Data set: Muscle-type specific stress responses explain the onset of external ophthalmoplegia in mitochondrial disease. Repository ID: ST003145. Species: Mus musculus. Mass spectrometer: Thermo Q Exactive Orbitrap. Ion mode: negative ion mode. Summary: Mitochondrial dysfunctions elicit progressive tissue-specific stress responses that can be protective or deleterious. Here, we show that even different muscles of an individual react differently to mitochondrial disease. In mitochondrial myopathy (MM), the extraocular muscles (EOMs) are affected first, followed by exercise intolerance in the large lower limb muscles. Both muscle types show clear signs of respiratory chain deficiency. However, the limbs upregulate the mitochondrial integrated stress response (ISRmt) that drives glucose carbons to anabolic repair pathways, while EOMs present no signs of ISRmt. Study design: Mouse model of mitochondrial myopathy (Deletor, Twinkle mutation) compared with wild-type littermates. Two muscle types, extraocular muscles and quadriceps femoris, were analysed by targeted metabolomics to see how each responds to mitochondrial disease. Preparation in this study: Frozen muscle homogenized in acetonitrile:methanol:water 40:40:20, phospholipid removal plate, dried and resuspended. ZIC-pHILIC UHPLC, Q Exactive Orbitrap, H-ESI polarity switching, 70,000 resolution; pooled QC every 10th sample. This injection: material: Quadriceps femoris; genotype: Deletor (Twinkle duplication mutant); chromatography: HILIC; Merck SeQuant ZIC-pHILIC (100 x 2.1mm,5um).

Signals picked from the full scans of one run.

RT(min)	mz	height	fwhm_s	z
2.79	91.029	3.4e5	8	-
2.82	166.958	6.9e6	41	-
2.82	144.976	3.4e6	86	-
2.82	378.886	6.4e5	54	-
2.84	96.989	3.1e5	26	-
2.86	334.897	2.5e6	56	-
2.86	73.030	4.3e5	36	-
2.86	188.935	3.9e5	33	-
2.86	135.066	2.7e5	26	-
2.88	163.061	2.2e5	27	-
2.92	56.996	5.4e6	22	-
2.92	59.997	2.8e5	12	-
2.94	60.010	1.0e6	7	-
2.94	102.990	2.2e5	16	-
2.96	89.061	5.4e5	22	-
2.98	130.087	5.1e5	67	-
3.04	188.935	3.5e5	14	-
3.04	190.944	3.3e5	16	-
3.04	103.015	2.6e5	6	-
3.06	59.025	4.0e5	26	-
3.08	121.041	2.7e6	13	-
3.10	59.985	1.1e6	37	-
3.16	71.012	1.0e6	25	-
3.16	284.268	2.5e5	16	-
3.16	213.079	2.2e5	7	-
3.16	229.936	2.0e5	20	-
3.16	101.025	1.9e5	14	-
3.18	61.006	6.6e6	8	-
3.18	60.981	4.6e6	5	-
3.18	62.013	2.3e5	8	-
3.20	347.886	8.4e5	67	-
3.21	76.012	5.6e6	21	-
3.21	122.968	5.2e6	12	-
3.21	165.041	4.8e5	20	-
3.21	145.051	2.8e5	8	-
3.23	121.041	3.5e6	8	-
3.23	269.249	1.9e5	12	-
3.25	61.006	6.4e6	5	-
3.27	56.996	4.2e6	6	-
3.27	115.002	7.6e5	30	-
3.27	176.976	3.6e5	26	-
3.29	239.060	4.1e5	40	-
3.31	188.986	3.1e6	14	-
3.31	129.017	2.4e5	9	-
3.33	612.799	3.9e5	71	-
3.33	163.061	2.5e5	13	-
3.33	103.015	1.9e5	29	-
3.37	62.997	7.0e6	5	-
3.37	61.006	6.0e6	5	-
3.37	60.981	5.4e6	6	-
3.37	121.041	4.7e6	8	-
3.37	59.014	2.4e6	5	-
3.37	60.988	1.5e6	5	-
3.37	189.943	3.2e5	6	-
3.41	145.051	3.4e5	6	-
3.41	100.002	2.6e5	7	-
3.43	75.012	1.2e6	6	-
3.43	75.015	3.5e5	14	-
3.43	87.045	3.1e5	25	-
3.43	213.078	2.5e5	6	-
3.47	59.014	2.8e6	8	-
3.47	506.832	5.8e5	21	-
3.47	188.935	2.3e5	9	-
3.51	100.986	7.8e6	11	-
3.51	121.041	6.0e6	8	-
3.55	61.006	6.0e6	5	-
3.57	75.012	6.0e5	5	-
3.59	60.980	6.6e6	9	-
3.61	61.006	7.3e6	4	-
3.61	59.014	2.6e6	9	-
3.61	135.971	8.5e5	14	-
3.61	149.108	3.2e5	8	-
3.61	440.886	2.8e5	11	-
3.64	94.981	8.8e5	48	-
3.64	114.056	2.0e5	7	-
3.66	60.996	3.0e6	6	-
3.66	154.087	4.7e5	11	-
3.68	91.022	9.3e5	9	-
3.68	514.284	6.2e5	5	-
3.68	241.073	3.4e5	5	-
3.70	129.056	6.4e6	6	-
3.70	178.051	5.7e6	5	-
3.70	128.084	5.4e6	5	-
3.70	135.045	5.1e6	6	-
3.70	135.092	4.1e6	5	-
3.70	115.040	3.9e6	5	-
3.70	143.071	3.3e6	5	-
3.70	133.087	3.2e6	5	-
3.70	142.100	3.2e6	5	-
3.70	237.125	2.2e6	6	-
3.70	151.040	2.1e6	3	-
3.70	227.140	2.0e6	5	-
3.70	178.067	2.0e6	6	-
3.70	150.097	2.0e6	5	-
3.70	131.071	1.8e6	5	-
3.70	99.009	1.8e6	5	-
3.70	194.049	1.7e6	3	-
3.70	186.114	1.7e6	5	-
3.70	157.087	1.4e6	5	-
3.70	159.103	1.4e6	5	-
3.70	93.035	1.3e6	7	-
3.70	149.061	1.3e6	7	-
3.70	157.105	1.1e6	3	-
3.70	264.137	1.1e6	3	-
3.70	288.091	9.6e5	6	-
3.70	187.061	7.4e5	5	-
3.70	128.586	7.3e5	5	-
3.70	87.009	7.0e5	7	-
3.70	165.056	6.9e5	5	-
3.70	171.103	6.3e5	6	-
3.70	363.106	5.1e5	5	-
3.70	315.102	5.1e5	5	-
3.70	173.082	5.0e5	5	-
3.70	71.014	4.0e5	7	-
3.70	73.030	3.6e5	28	-
3.70	163.061	3.3e5	21	-
3.72	126.936	5.7e6	5	-
3.72	134.047	4.1e6	6	-
3.72	243.160	4.1e6	5	-
3.72	125.036	3.9e6	5	-
3.72	128.933	3.5e6	5	-
3.72	122.038	2.3e6	5	-
3.72	143.090	1.8e6	5	-
3.72	257.176	1.7e6	5	-
3.72	241.083	1.4e6	5	-
3.72	121.578	1.3e6	5	-
3.72	173.046	1.3e6	5	-
3.72	129.020	1.3e6	5	-
3.72	101.061	1.2e6	6	-
3.72	85.030	1.0e6	6	-
3.72	131.035	1.0e6	6	-
3.72	87.045	9.5e5	5	-
3.72	187.109	8.5e5	6	-
3.72	157.051	8.2e5	5	-
3.72	161.022	7.2e5	5	-
3.72	217.120	6.7e5	7	-
3.72	273.171	5.6e5	3	-
3.72	284.162	5.0e5	6	-
3.74	61.006	7.5e6	9	-
3.74	67.030	5.9e6	6	-
3.74	114.069	1.9e6	7	-
3.74	229.145	1.4e6	7	-
3.76	60.980	7.4e6	7	-
3.76	61.005	4.5e6	6	-
3.78	56.996	4.6e6	30	-
3.78	400.868	1.6e6	49	-
3.78	137.036	1.4e6	7	-
3.80	61.006	8.2e6	5	-
3.80	60.981	6.0e6	7	-
3.80	59.014	2.6e6	9	-
3.80	59.025	3.8e5	36	-
3.80	192.034	3.5e5	18	-
3.82	122.968	4.7e6	19	-
3.82	60.988	1.7e6	13	-
3.82	312.914	9.3e5	27	-
3.82	135.066	2.3e5	32	-
3.84	60.991	8.2e6	6	-
3.84	60.989	1.6e6	12	-
3.84	347.886	6.8e5	11	-
3.84	129.019	4.2e5	5	-
3.88	197.059	6.3e5	11	-
3.88	60.021	4.4e5	7	-
3.88	188.935	3.0e5	11	-
3.90	184.968	3.5e6	97	-
3.90	100.002	4.9e5	36	-
3.90	189.943	3.1e5	9	-
3.90	143.108	2.6e5	15	-
3.92	60.980	8.6e6	14	-
3.92	206.950	2.2e6	84	-
3.92	129.020	5.9e5	12	-
3.94	103.041	4.2e6	11	-
3.94	59.014	2.6e6	6	-
3.94	162.023	1.0e6	8	-
3.95	294.904	2.5e6	70	-
3.95	115.040	1.4e6	11	-
3.99	367.882	3.5e5	32	-
4.01	56.996	4.9e6	36	-
4.01	199.170	2.7e5	8	-
4.03	121.041	3.5e6	32	-
4.05	159.066	4.0e5	16	-
4.05	178.041	2.8e5	12	-
4.07	103.015	3.2e5	9	-
4.07	204.067	3.1e5	12	-
4.11	111.020	5.3e5	11	-
4.13	122.968	4.6e6	25	-
4.13	60.968	3.9e5	11	-
4.13	237.125	3.0e5	22	-
4.13	59.025	2.5e5	15	-
4.15	145.051	2.8e6	11	-
4.15	378.886	5.5e5	27	-
4.15	440.887	3.7e5	22	-
4.15	91.040	3.7e5	46	-
4.15	64.001	2.3e5	9	-
4.17	59.014	2.4e6	5	-
4.17	356.904	5.8e5	61	-
4.17	399.100	3.2e5	15	-
4.19	61.006	8.0e6	5	-
4.19	88.041	6.6e5	55	-
4.19	60.021	5.0e5	98	-
4.25	131.071	3.9e5	8	-
